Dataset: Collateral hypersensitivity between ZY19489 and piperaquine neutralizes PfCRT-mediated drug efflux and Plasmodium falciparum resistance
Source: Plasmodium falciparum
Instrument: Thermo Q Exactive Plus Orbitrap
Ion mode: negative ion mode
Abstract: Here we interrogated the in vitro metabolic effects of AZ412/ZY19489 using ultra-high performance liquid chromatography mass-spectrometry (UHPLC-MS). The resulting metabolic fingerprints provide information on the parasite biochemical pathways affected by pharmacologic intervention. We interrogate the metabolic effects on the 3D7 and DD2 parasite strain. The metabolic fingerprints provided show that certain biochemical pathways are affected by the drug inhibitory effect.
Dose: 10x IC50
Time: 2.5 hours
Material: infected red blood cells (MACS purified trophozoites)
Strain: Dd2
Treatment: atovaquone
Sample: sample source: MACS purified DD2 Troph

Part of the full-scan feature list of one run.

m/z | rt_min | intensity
364.083 | 13.72 | 1.0e5
219.124 | 13.72 | 7.3e4
376.137 | 13.73 | 2.6e5
166.996 | 13.73 | 2.3e5
313.018 | 13.73 | 1.5e5
373.173 | 13.73 | 1.3e5
191.017 | 13.73 | 7.6e4
261.020 | 13.74 | 3.2e5
293.047 | 13.74 | 9.0e4
260.024 | 13.75 | 2.4e5
211.023 | 13.75 | 1.1e5
258.028 | 13.75 | 9.9e4
197.082 | 13.76 | 8.5e4
153.056 | 13.76 | 7.2e4
190.055 | 13.77 | 9.8e4
219.085 | 13.77 | 7.0e4
254.104 | 13.78 | 7.3e4
443.125 | 13.79 | 1.5e5
202.988 | 13.81 | 1.3e5
217.089 | 13.81 | 7.3e4
161.082 | 13.82 | 6.4e5
130.051 | 13.82 | 2.8e5
222.114 | 13.85 | 7.9e4
473.135 | 13.85 | 7.4e4
195.027 | 13.89 | 1.6e5
221.023 | 13.89 | 1.5e5
218.031 | 13.89 | 1.4e5
150.024 | 13.89 | 1.4e5
158.082 | 13.89 | 1.3e5
262.038 | 13.89 | 1.2e5
219.028 | 13.89 | 1.1e5
263.035 | 13.89 | 8.0e4
175.098 | 13.89 | 7.6e4
261.042 | 13.89 | 7.5e4
232.156 | 13.90 | 4.0e5
220.027 | 13.90 | 1.9e5
151.020 | 13.90 | 1.9e5
197.023 | 13.90 | 1.7e5
194.030 | 13.90 | 1.4e5
238.038 | 13.90 | 1.1e5
219.030 | 13.90 | 9.4e4
179.015 | 13.90 | 9.3e4
151.023 | 13.90 | 9.3e4
131.014 | 13.90 | 8.8e4
239.034 | 13.90 | 8.6e4
133.009 | 13.90 | 7.8e4
587.030 | 13.91 | 2.6e5
196.026 | 13.91 | 1.7e5
402.011 | 13.94 | 4.4e5
443.125 | 13.94 | 1.7e5
628.057 | 13.96 | 1.9e5
741.013 | 13.96 | 9.3e4
242.176 | 13.96 | 9.3e4
217.035 | 13.96 | 7.6e4
382.101 | 13.98 | 3.8e5
153.016 | 13.99 | 3.9e5
152.019 | 13.99 | 2.8e5
265.083 | 13.99 | 1.5e5
160.936 | 13.99 | 1.1e5
186.077 | 13.99 | 1.0e5
273.002 | 13.99 | 9.8e4
147.030 | 14.00 | 5.0e5
297.135 | 14.00 | 3.3e5
357.156 | 14.00 | 2.0e5
386.017 | 14.00 | 1.0e5
782.040 | 14.01 | 1.5e5
246.956 | 14.02 | 8.2e4
558.065 | 14.02 | 7.1e4
115.004 | 14.03 | 3.9e5
177.040 | 14.03 | 2.2e5
273.073 | 14.03 | 1.1e5
259.057 | 14.03 | 8.1e4
417.163 | 14.04 | 1.8e5
593.127 | 14.04 | 1.2e5
117.019 | 14.04 | 9.5e4
270.171 | 14.05 | 2.3e5
305.069 | 14.05 | 1.6e5
202.949 | 14.05 | 1.5e5
224.024 | 14.05 | 1.2e5
466.932 | 14.05 | 1.2e5
564.832 | 14.05 | 8.6e4
350.989 | 14.05 | 7.9e4
248.078 | 14.05 | 7.2e4
214.969 | 14.06 | 4.5e5
290.968 | 14.06 | 2.7e5
274.882 | 14.06 | 2.0e5
210.041 | 14.06 | 1.6e5
189.041 | 14.06 | 1.5e5
130.944 | 14.06 | 1.2e5
209.013 | 14.06 | 1.2e5
388.868 | 14.06 | 1.2e5
191.056 | 14.06 | 1.2e5
213.973 | 14.06 | 1.1e5
378.913 | 14.06 | 7.2e4
209.986 | 14.07 | 4.2e5
254.104 | 14.07 | 2.7e5
211.981 | 14.07 | 2.4e5
369.000 | 14.07 | 1.7e5
533.874 | 14.07 | 1.5e5
168.981 | 14.07 | 1.3e5
285.019 | 14.07 | 1.0e5
224.998 | 14.07 | 9.9e4
152.986 | 14.07 | 9.0e4
740.796 | 14.07 | 7.4e4
534.871 | 14.08 | 5.6e5
690.918 | 14.08 | 4.8e5
357.910 | 14.08 | 4.8e5
790.832 | 14.08 | 4.1e5
127.576 | 14.08 | 4.0e5
199.957 | 14.08 | 3.8e5
614.867 | 14.08 | 3.8e5
626.846 | 14.08 | 2.4e5
915.358 | 14.08 | 2.2e5
710.836 | 14.08 | 2.1e5
450.882 | 14.08 | 1.7e5
739.394 | 14.08 | 1.6e5
902.772 | 14.08 | 1.5e5
553.341 | 14.08 | 1.3e5
544.964 | 14.08 | 1.1e5
866.882 | 14.08 | 1.0e5
641.323 | 14.08 | 9.6e4
802.811 | 14.08 | 8.9e4
185.989 | 14.09 | 6.7e5
726.808 | 14.09 | 6.1e5
538.864 | 14.09 | 2.9e5
186.990 | 14.09 | 2.5e5
712.879 | 14.09 | 2.3e5
378.965 | 14.09 | 2.1e5
827.376 | 14.09 | 1.9e5
368.936 | 14.09 | 1.9e5
184.981 | 14.09 | 1.7e5
714.829 | 14.09 | 1.6e5
755.761 | 14.09 | 1.5e5
713.841 | 14.09 | 1.1e5
951.903 | 14.09 | 1.1e5
966.795 | 14.09 | 1.1e5
174.627 | 14.09 | 1.0e5
625.858 | 14.09 | 8.7e4
703.351 | 14.09 | 8.4e4
384.903 | 14.09 | 8.3e4
174.942 | 14.10 | 2.6e5
724.832 | 14.10 | 2.2e5
174.985 | 14.10 | 1.2e5
282.953 | 14.10 | 1.1e5
174.989 | 14.10 | 9.8e4
484.943 | 14.10 | 9.1e4
651.412 | 14.10 | 7.4e4
548.867 | 14.11 | 4.7e5
350.911 | 14.11 | 2.8e5
579.797 | 14.11 | 2.6e5
174.972 | 14.11 | 2.0e5
308.979 | 14.11 | 1.1e5
174.928 | 14.11 | 8.4e4
801.823 | 14.12 | 8.7e4
244.010 | 14.12 | 7.5e4
174.975 | 14.13 | 1.8e5
465.359 | 14.13 | 8.4e4
403.832 | 14.14 | 6.4e5
189.077 | 14.14 | 4.7e5
174.940 | 14.14 | 3.1e5
264.952 | 14.14 | 1.8e5
174.973 | 14.15 | 2.2e5
839.051 | 14.15 | 1.5e5
166.015 | 14.15 | 1.0e5
288.910 | 14.15 | 8.3e4
132.995 | 14.15 | 1.0e5
198.077 | 14.16 | 1.4e5
588.076 | 14.16 | 1.3e5
161.009 | 14.16 | 7.4e4
918.034 | 14.17 | 2.9e5
663.087 | 14.17 | 2.5e5
202.036 | 14.17 | 7.3e4
372.903 | 14.19 | 5.4e5
159.066 | 14.19 | 2.9e5
256.960 | 14.19 | 1.4e5
187.061 | 14.19 | 1.3e5
246.062 | 14.20 | 6.8e5
166.975 | 14.20 | 1.6e5
270.135 | 14.20 | 8.1e4
174.962 | 14.21 | 2.8e5
136.077 | 14.21 | 2.2e5
196.939 | 14.22 | 5.7e5
174.973 | 14.22 | 1.9e5
215.185 | 14.22 | 1.9e5
139.040 | 14.22 | 1.6e5
250.973 | 14.22 | 8.1e4
496.943 | 14.23 | 3.0e5
578.960 | 14.23 | 2.0e5
174.940 | 14.23 | 1.8e5
442.018 | 14.24 | 4.4e5
617.982 | 14.24 | 1.5e5
275.018 | 14.25 | 2.9e5
232.046 | 14.25 | 2.0e5
202.080 | 14.26 | 1.8e5
219.087 | 14.26 | 1.4e5
188.093 | 14.26 | 1.1e5
172.062 | 14.26 | 9.2e4
282.953 | 14.27 | 1.7e5
192.023 | 14.27 | 1.1e5
266.958 | 14.28 | 2.0e5
168.991 | 14.28 | 1.6e5
248.024 | 14.29 | 1.2e5
624.853 | 14.31 | 2.6e5
177.040 | 14.31 | 2.0e5
546.856 | 14.31 | 1.1e5
217.016 | 14.31 | 8.0e4
370.892 | 14.32 | 4.0e5
140.967 | 14.32 | 3.2e5
131.994 | 14.32 | 1.7e5
184.974 | 14.32 | 1.6e5
470.870 | 14.32 | 1.3e5
219.087 | 14.32 | 1.2e5
202.999 | 14.32 | 1.0e5
204.994 | 14.32 | 9.9e4
216.909 | 14.32 | 9.8e4
183.978 | 14.32 | 8.6e4
202.002 | 14.32 | 8.0e4
203.998 | 14.32 | 7.9e4
294.906 | 14.33 | 2.1e5
195.927 | 14.33 | 1.5e5
142.963 | 14.33 | 1.2e5
176.917 | 14.33 | 1.1e5
392.874 | 14.33 | 8.6e4
196.885 | 14.33 | 7.9e4
139.971 | 14.33 | 7.7e4
273.924 | 14.33 | 7.2e4
174.981 | 14.34 | 7.8e4
174.973 | 14.35 | 1.3e5
284.114 | 14.35 | 8.7e4
344.030 | 14.36 | 1.4e5
558.065 | 14.36 | 1.2e5
174.961 | 14.37 | 1.4e5
166.966 | 14.37 | 8.0e4
199.061 | 14.38 | 2.1e5
176.936 | 14.39 | 4.7e5
352.900 | 14.39 | 1.9e5
338.989 | 14.41 | 5.3e5
440.133 | 14.41 | 3.7e5
396.038 | 14.41 | 2.0e5
174.961 | 14.41 | 1.5e5
173.046 | 14.41 | 1.4e5
213.113 | 14.41 | 8.6e4
219.563 | 14.41 | 7.5e4
137.061 | 14.41 | 7.2e4
474.034 | 14.42 | 3.0e5
112.040 | 14.42 | 1.7e5
514.953 | 14.42 | 1.7e5
205.072 | 14.42 | 1.6e5
616.097 | 14.42 | 9.6e4
154.966 | 14.44 | 3.1e5
208.062 | 14.44 | 1.1e5
176.926 | 14.44 | 1.1e5
174.940 | 14.44 | 9.5e4
334.958 | 14.45 | 4.0e5
200.129 | 14.45 | 2.4e5
260.150 | 14.45 | 1.6e5
192.971 | 14.45 | 1.3e5
194.967 | 14.45 | 7.8e4
173.009 | 14.46 | 2.6e5
203.056 | 14.46 | 2.5e5
153.056 | 14.46 | 1.6e5
518.903 | 14.46 | 1.1e5
156.067 | 14.47 | 1.2e5
185.082 | 14.48 | 2.3e5
268.192 | 14.48 | 1.3e5
189.077 | 14.50 | 5.2e5
171.067 | 14.52 | 6.9e5
630.275 | 14.52 | 1.3e5
152.019 | 14.53 | 2.8e5
127.077 | 14.53 | 9.1e4
211.098 | 14.54 | 3.4e5
199.098 | 14.54 | 9.5e4
168.981 | 14.54 | 8.1e4
224.057 | 14.55 | 8.9e4
777.952 | 14.56 | 8.0e4
161.082 | 14.57 | 5.2e5
153.016 | 14.57 | 3.8e5
452.953 | 14.57 | 2.2e5
195.027 | 14.57 | 1.3e5
853.053 | 14.57 | 1.1e5
523.990 | 14.57 | 1.1e5
448.005 | 14.57 | 1.1e5
427.020 | 14.57 | 8.8e4
281.122 | 14.57 | 8.7e4
201.094 | 14.57 | 7.1e4
213.077 | 14.57 | 6.9e4
623.969 | 14.58 | 1.1e5
160.936 | 14.58 | 8.2e4
133.009 | 14.58 | 7.8e4
218.031 | 14.60 | 1.6e5
194.030 | 14.60 | 1.1e5
401.016 | 14.61 | 2.7e5
197.023 | 14.61 | 1.2e5
220.027 | 14.61 | 9.9e4
217.035 | 14.61 | 7.2e4
219.028 | 14.62 | 1.2e5
191.090 | 14.62 | 9.7e4
221.023 | 14.62 | 9.6e4
259.097 | 14.62 | 9.0e4
262.038 | 14.62 | 8.9e4
179.015 | 14.62 | 7.7e4
258.101 | 14.62 | 7.5e4
189.094 | 14.63 | 2.3e5
196.026 | 14.63 | 1.1e5
174.961 | 14.63 | 8.9e4
115.077 | 14.64 | 2.3e5
664.119 | 14.64 | 9.1e4
286.239 | 14.65 | 5.2e5
303.084 | 14.65 | 1.2e5
251.112 | 14.65 | 8.5e4
244.119 | 14.65 | 7.1e4
219.087 | 14.66 | 1.8e5
175.061 | 14.66 | 1.2e5
304.079 | 14.69 | 3.6e5
415.355 | 14.69 | 3.5e5
199.061 | 14.69 | 2.6e5
287.078 | 14.70 | 1.2e5
317.099 | 14.73 | 1.2e5
143.022 | 14.73 | 8.3e4
143.047 | 14.73 | 8.1e4
182.989 | 14.76 | 1.5e5
196.976 | 14.77 | 2.4e5
289.068 | 14.77 | 1.4e5
259.166 | 14.77 | 7.6e4
158.082 | 14.78 | 1.8e5
272.114 | 14.79 | 3.5e5
228.124 | 14.79 | 3.1e5
169.048 | 14.79 | 7.9e4
305.045 | 14.80 | 6.3e5
157.051 | 14.80 | 2.7e5
410.028 | 14.80 | 1.4e5
377.136 | 14.80 | 1.3e5
113.061 | 14.80 | 7.5e4
211.098 | 14.81 | 6.9e5
167.108 | 14.81 | 7.6e4
598.052 | 14.84 | 9.8e4
196.062 | 14.84 | 8.7e4
303.084 | 14.85 | 2.6e5
219.087 | 14.85 | 1.8e5
232.156 | 14.87 | 7.1e5
355.261 | 14.90 | 3.0e5
341.245 | 14.90 | 7.5e4
300.182 | 14.92 | 8.5e4
226.109 | 14.92 | 7.1e4
217.003 | 14.93 | 3.3e5
205.072 | 14.93 | 2.2e5
178.018 | 14.93 | 7.9e4
313.130 | 14.93 | 7.3e4
481.085 | 14.94 | 7.6e4
172.098 | 14.95 | 6.0e5
343.140 | 14.95 | 5.2e5
152.019 | 14.95 | 3.0e5
151.020 | 14.95 | 2.0e5
333.112 | 14.95 | 1.8e5
195.027 | 14.95 | 1.7e5
150.024 | 14.95 | 1.5e5
304.177 | 14.95 | 1.2e5
224.057 | 14.95 | 9.3e4
208.134 | 14.96 | 5.8e5
217.072 | 14.98 | 5.2e5
244.156 | 14.99 | 1.6e5
243.171 | 14.99 | 8.9e4
457.603 | 14.99 | 7.1e4
302.161 | 15.00 | 1.2e5
270.135 | 15.01 | 2.1e5
194.030 | 15.01 | 1.8e5
197.023 | 15.01 | 1.8e5
262.038 | 15.01 | 1.7e5
221.023 | 15.01 | 1.5e5
263.035 | 15.01 | 1.2e5
261.042 | 15.01 | 1.0e5
203.035 | 15.01 | 7.5e4
219.028 | 15.03 | 1.9e5
218.031 | 15.05 | 2.2e5
220.027 | 15.05 | 1.9e5
196.026 | 15.05 | 1.7e5
226.996 | 15.05 | 1.6e5
219.030 | 15.05 | 9.3e4
210.077 | 15.05 | 8.9e4
159.030 | 15.05 | 7.2e4
121.030 | 15.06 | 6.2e5
217.035 | 15.07 | 1.2e5
238.038 | 15.07 | 1.2e5
275.150 | 15.08 | 8.5e4
169.087 | 15.11 | 5.3e5
289.166 | 15.11 | 3.6e5
462.067 | 15.11 | 1.9e5
224.057 | 15.11 | 1.7e5
151.023 | 15.11 | 1.3e5
133.009 | 15.11 | 1.1e5
213.077 | 15.11 | 1.1e5
131.014 | 15.11 | 1.0e5
323.131 | 15.11 | 9.6e4
132.013 | 15.11 | 7.6e4
214.072 | 15.11 | 7.6e4
333.112 | 15.12 | 3.0e5
163.061 | 15.12 | 2.9e5
138.020 | 15.12 | 1.3e5
184.098 | 15.12 | 1.2e5
179.015 | 15.12 | 1.0e5
